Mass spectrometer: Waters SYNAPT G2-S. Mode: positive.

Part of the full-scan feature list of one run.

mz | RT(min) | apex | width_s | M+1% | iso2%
449.7805 | 19.31 | 2.9e2 | 74 | - | -
429.7700 | 19.31 | 2.8e2 | 105 | - | -
341.8390 | 19.31 | 2.4e2 | 27 | - | -
479.7514 | 19.31 | 2.3e2 | 87 | - | -
319.8610 | 19.31 | 2.1e2 | 63 | - | -
391.8220 | 19.31 | 1.8e2 | 35 | - | -
360.8826 | 19.37 | 5.8e2 | 35 | - | -
308.8715 | 19.37 | 4.4e2 | 32 | - | -
308.8630 | 19.37 | 3.0e2 | 35 | - | -
375.8109 | 19.37 | 2.9e2 | 69 | - | -
350.8251 | 19.37 | 2.8e2 | 82 | - | -
371.8280 | 19.37 | 2.7e2 | 39 | - | -
386.8036 | 19.37 | 2.6e2 | 102 | - | -
316.8704 | 19.37 | 2.6e2 | 55 | - | -
332.8476 | 19.37 | 2.4e2 | 21 | - | -
291.8589 | 19.37 | 2.4e2 | 23 | - | -
480.7819 | 19.37 | 2.4e2 | 46 | - | -
319.8232 | 19.37 | 2.2e2 | 31 | - | -
464.7676 | 19.37 | 2.2e2 | 32 | - | -
312.8390 | 19.37 | 2.1e2 | 75 | - | -
472.7582 | 19.37 | 1.7e2 | 52 | - | -
302.0749 | 19.45 | 3.5e2 | 74 | - | -
347.8460 | 19.45 | 3.3e2 | 94 | - | -
340.8416 | 19.45 | 3.2e2 | 119 | - | -
464.7786 | 19.45 | 2.9e2 | 82 | - | -
411.7517 | 19.45 | 2.9e2 | 31 | - | -
459.7964 | 19.45 | 2.5e2 | 40 | - | -
441.2961 | 19.45 | 2.4e2 | 50 | - | -
475.7684 | 19.45 | 2.1e2 | 31 | - | -
359.8408 | 19.45 | 1.8e2 | 32 | - | -
336.8630 | 19.51 | 3.7e2 | 55 | - | -
394.7934 | 19.51 | 3.6e2 | 31 | - | -
467.7904 | 19.51 | 3.3e2 | 27 | - | -
469.7561 | 19.51 | 3.2e2 | 32 | - | -
389.8047 | 19.51 | 3.0e2 | 78 | - | -
392.8233 | 19.51 | 3.0e2 | 47 | - | -
314.8450 | 19.51 | 3.0e2 | 55 | - | -
387.8062 | 19.51 | 2.7e2 | 51 | - | -
375.8536 | 19.51 | 2.6e2 | 39 | - | -
484.7608 | 19.51 | 2.5e2 | 95 | - | -
